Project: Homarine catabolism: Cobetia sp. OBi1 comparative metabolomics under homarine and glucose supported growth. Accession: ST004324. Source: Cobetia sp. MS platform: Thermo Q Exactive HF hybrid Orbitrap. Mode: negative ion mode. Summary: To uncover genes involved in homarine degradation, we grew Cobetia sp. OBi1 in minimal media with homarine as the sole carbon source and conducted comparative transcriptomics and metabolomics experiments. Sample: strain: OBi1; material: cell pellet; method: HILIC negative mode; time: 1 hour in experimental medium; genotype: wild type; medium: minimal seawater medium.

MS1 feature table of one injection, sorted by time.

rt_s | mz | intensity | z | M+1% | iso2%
495 | 139.975 | 3.1e4 | - | - | -
496 | 61.017 | 1.2e5 | - | - | -
496 | 322.005 | 8.7e4 | - | - | -
496 | 212.131 | 4.9e4 | - | - | -
497 | 257.734 | 1.7e5 | - | - | -
497 | 140.985 | 1.2e5 | - | - | -
497 | 324.002 | 8.6e4 | - | - | -
497 | 333.859 | 6.5e4 | - | - | -
498 | 61.001 | 2.2e5 | - | - | -
498 | 300.009 | 2.1e5 | - | - | -
498 | 259.731 | 1.6e5 | - | - | -
498 | 346.872 | 1.3e5 | - | - | -
498 | 136.876 | 1.2e5 | - | - | -
498 | 127.896 | 5.7e4 | - | - | -
498 | 227.057 | 4.8e4 | - | - | -
498 | 95.984 | 3.8e4 | - | - | -
498 | 158.844 | 3.1e4 | - | - | -
499 | 278.055 | 1.3e5 | - | - | -
499 | 261.729 | 7.0e4 | - | - | -
499 | 280.052 | 4.4e4 | - | - | -
500 | 255.736 | 6.6e4 | - | - | -
500 | 140.071 | 3.1e4 | - | - | -
501 | 178.815 | 1.9e5 | - | - | -
501 | 125.899 | 1.3e5 | - | - | -
501 | 348.869 | 6.6e4 | - | - | -
501 | 154.042 | 5.3e4 | - | - | -
502 | 211.786 | 9.3e4 | - | - | -
502 | 217.779 | 5.1e4 | - | - | -
503 | 124.121 | 1.8e5 | - | - | -
503 | 312.926 | 5.5e4 | - | - | -
503 | 133.014 | 4.7e4 | - | - | -
504 | 176.817 | 1.2e5 | - | - | -
505 | 213.783 | 1.7e5 | - | - | -
505 | 215.781 | 1.1e5 | - | - | -
505 | 180.812 | 9.1e4 | - | - | -
505 | 314.924 | 4.1e4 | - | - | -
505 | 184.062 | 3.7e4 | - | - | -
506 | 132.056 | 2.8e5 | - | - | -
506 | 174.906 | 2.1e5 | - | - | -
506 | 145.051 | 1.6e5 | - | - | -
506 | 120.056 | 1.3e5 | - | - | -
506 | 110.035 | 1.2e5 | - | - | -
506 | 105.045 | 1.1e5 | - | - | -
506 | 130.040 | 1.1e5 | - | - | -
506 | 148.051 | 1.0e5 | - | - | -
506 | 136.012 | 9.2e4 | - | - | -
506 | 185.021 | 9.0e4 | - | - | -
506 | 163.062 | 8.4e4 | - | - | -
506 | 122.035 | 8.2e4 | - | - | -
506 | 159.067 | 7.0e4 | - | - | -
506 | 175.062 | 5.4e4 | - | - | -
506 | 144.056 | 4.3e4 | - | - | -
506 | 108.055 | 4.3e4 | - | - | -
506 | 146.071 | 3.8e4 | - | - | -
506 | 116.024 | 3.1e4 | - | - | -
507 | 176.904 | 2.5e5 | - | - | -
507 | 155.026 | 7.0e4 | - | - | -
507 | 212.877 | 3.2e4 | - | - | -
508 | 189.016 | 8.5e4 | - | - | -
508 | 140.871 | 5.9e4 | - | - | -
508 | 61.027 | 4.9e4 | - | - | -
509 | 138.874 | 1.6e5 | - | - | -
509 | 61.017 | 1.1e5 | - | - | -
509 | 357.089 | 6.1e4 | - | - | -
509 | 243.062 | 5.4e4 | - | - | -
509 | 157.011 | 5.0e4 | - | - | -
509 | 76.958 | 3.8e4 | - | - | -
510 | 230.952 | 3.8e4 | - | - | -
510 | 191.013 | 3.4e4 | - | - | -
511 | 61.001 | 2.3e5 | - | - | -
511 | 116.892 | 5.1e4 | - | - | -
511 | 109.941 | 3.0e4 | - | - | -
512 | 92.024 | 3.0e5 | - | - | -
512 | 65.013 | 2.6e5 | - | - | -
512 | 65.997 | 7.8e4 | - | - | -
512 | 108.019 | 6.9e4 | - | - | -
512 | 138.030 | 3.0e4 | - | - | -
512 | 186.018 | 3.0e4 | - | - | -
513 | 152.029 | 4.2e4 | - | - | -
514 | 174.946 | 5.7e4 | - | - | -
515 | 128.998 | 9.0e4 | - | - | -
515 | 268.976 | 7.5e4 | - | - | -
515 | 242.103 | 5.0e4 | - | - | -
515 | 232.950 | 4.0e4 | - | - | -
515 | 270.974 | 3.8e4 | - | - | -
516 | 74.961 | 8.5e4 | - | - | -
516 | 114.894 | 5.6e4 | - | - | -
516 | 172.948 | 4.8e4 | - | - | -
516 | 164.034 | 4.6e4 | - | - | -
516 | 212.017 | 3.7e4 | - | - | -
516 | 374.868 | 3.4e4 | - | - | -
516 | 218.103 | 3.3e4 | - | - | -
517 | 132.899 | 6.6e4 | - | - | -
517 | 162.041 | 4.1e4 | - | - | -
517 | 313.004 | 3.6e4 | - | - | -
517 | 84.027 | 3.1e4 | - | - | -
518 | 218.033 | 5.4e4 | - | - | -
518 | 266.978 | 4.7e4 | - | - | -
519 | 114.935 | 2.1e5 | - | - | -
520 | 61.036 | 5.2e4 | - | - | -
521 | 130.995 | 9.0e4 | - | - | -
521 | 328.169 | 7.4e4 | - | - | -
521 | 315.905 | 3.5e4 | - | - | -
522 | 210.059 | 1.8e5 | - | - | -
522 | 269.055 | 1.4e5 | - | - | -
522 | 223.029 | 1.3e5 | - | - | -
522 | 141.000 | 1.3e5 | - | - | -
522 | 177.033 | 7.9e4 | - | - | -
522 | 128.071 | 7.4e4 | - | - | -
522 | 137.891 | 5.4e4 | - | - | -
522 | 143.045 | 4.9e4 | - | - | -
523 | 171.831 | 2.2e5 | - | - | -
523 | 288.909 | 2.2e5 | - | - | -
523 | 211.931 | 1.5e5 | - | - | -
523 | 225.026 | 1.4e5 | - | - | -
523 | 96.921 | 1.2e5 | - | - | -
523 | 188.092 | 1.1e5 | - | - | -
523 | 93.019 | 9.9e4 | - | - | -
523 | 212.928 | 9.7e4 | - | - | -
523 | 271.052 | 4.6e4 | - | - | -
523 | 152.883 | 3.7e4 | - | - | -
523 | 173.957 | 3.6e4 | - | - | -
523 | 150.886 | 3.5e4 | - | - | -
523 | 238.127 | 3.3e4 | - | - | -
523 | 123.008 | 3.2e4 | - | - | -
523 | 159.011 | 3.1e4 | - | - | -
524 | 112.014 | 6.9e4 | - | - | -
524 | 173.828 | 6.8e4 | - | - | -
524 | 227.023 | 5.0e4 | - | - | -
524 | 68.024 | 4.7e4 | - | - | -
524 | 273.101 | 4.5e4 | - | - | -
525 | 155.910 | 5.7e4 | - | - | -
525 | 157.907 | 4.5e4 | - | - | -
525 | 248.080 | 3.8e4 | - | - | -
526 | 135.894 | 1.3e5 | - | - | -
526 | 287.912 | 8.5e4 | - | - | -
526 | 293.115 | 6.0e4 | - | - | -
526 | 235.953 | 4.6e4 | - | - | -
526 | 164.839 | 3.9e4 | - | - | -
526 | 212.019 | 3.7e4 | - | - | -
526 | 162.842 | 3.7e4 | - | - | -
526 | 115.014 | 3.1e4 | - | - | -
527 | 130.888 | 1.3e5 | - | - | -
527 | 336.899 | 1.2e5 | 1 | 31 | -
527 | 96.921 | 1.1e5 | - | - | -
527 | 257.925 | 7.1e4 | - | - | -
527 | 66.009 | 4.5e4 | - | - | -
527 | 170.996 | 4.0e4 | - | - | -
527 | 234.921 | 3.8e4 | - | - | -
527 | 260.918 | 3.3e4 | - | - | -
527 | 156.996 | 3.1e4 | - | - | -
528 | 114.935 | 2.2e5 | - | - | -
528 | 314.905 | 1.7e5 | - | - | -
528 | 130.995 | 1.4e5 | - | - | -
528 | 259.921 | 4.5e4 | - | - | -
529 | 61.017 | 8.7e4 | - | - | -
529 | 107.024 | 8.0e4 | - | - | -
529 | 233.924 | 6.0e4 | - | - | -
529 | 89.013 | 3.5e4 | - | - | -
530 | 131.035 | 2.0e5 | - | - | -
530 | 120.056 | 2.0e5 | - | - | -
530 | 130.040 | 1.8e5 | - | - | -
530 | 171.067 | 1.7e5 | - | - | -
530 | 148.051 | 1.5e5 | - | - | -
530 | 107.043 | 1.5e5 | - | - | -
530 | 133.051 | 1.5e5 | - | - | -
530 | 157.051 | 1.4e5 | - | - | -
530 | 121.051 | 1.4e5 | - | - | -
530 | 118.040 | 1.4e5 | - | - | -
530 | 136.051 | 1.3e5 | - | - | -
530 | 163.062 | 1.3e5 | - | - | -
530 | 159.067 | 1.3e5 | - | - | -
530 | 134.035 | 1.3e5 | - | - | -
530 | 105.045 | 1.2e5 | - | - | -
530 | 186.078 | 9.7e4 | - | - | -
530 | 93.008 | 8.5e4 | - | - | -
530 | 150.066 | 8.3e4 | - | - | -
530 | 90.009 | 8.1e4 | - | - | -
530 | 147.067 | 8.1e4 | - | - | -
530 | 144.056 | 7.9e4 | - | - | -
530 | 198.078 | 7.4e4 | - | - | -
530 | 173.082 | 6.5e4 | - | - | -
530 | 189.077 | 6.5e4 | - | - | -
530 | 173.046 | 5.9e4 | - | - | -
530 | 146.071 | 5.5e4 | - | - | -
530 | 116.024 | 5.0e4 | - | - | -
530 | 190.073 | 4.5e4 | - | - | -
530 | 121.040 | 4.3e4 | - | - | -
530 | 119.024 | 3.9e4 | - | - | -
530 | 123.019 | 3.3e4 | - | - | -
530 | 161.082 | 3.1e4 | - | - | -
530 | 184.062 | 3.1e4 | - | - | -
530 | 140.046 | 3.0e4 | - | - | -
531 | 332.916 | 2.6e5 | - | - | -
531 | 258.921 | 2.3e5 | - | - | -
531 | 331.919 | 1.5e5 | - | - | -
531 | 196.064 | 1.1e5 | - | - | -
531 | 311.912 | 9.5e4 | - | - | -
531 | 335.902 | 3.8e4 | - | - | -
532 | 81.045 | 2.2e5 | - | - | -
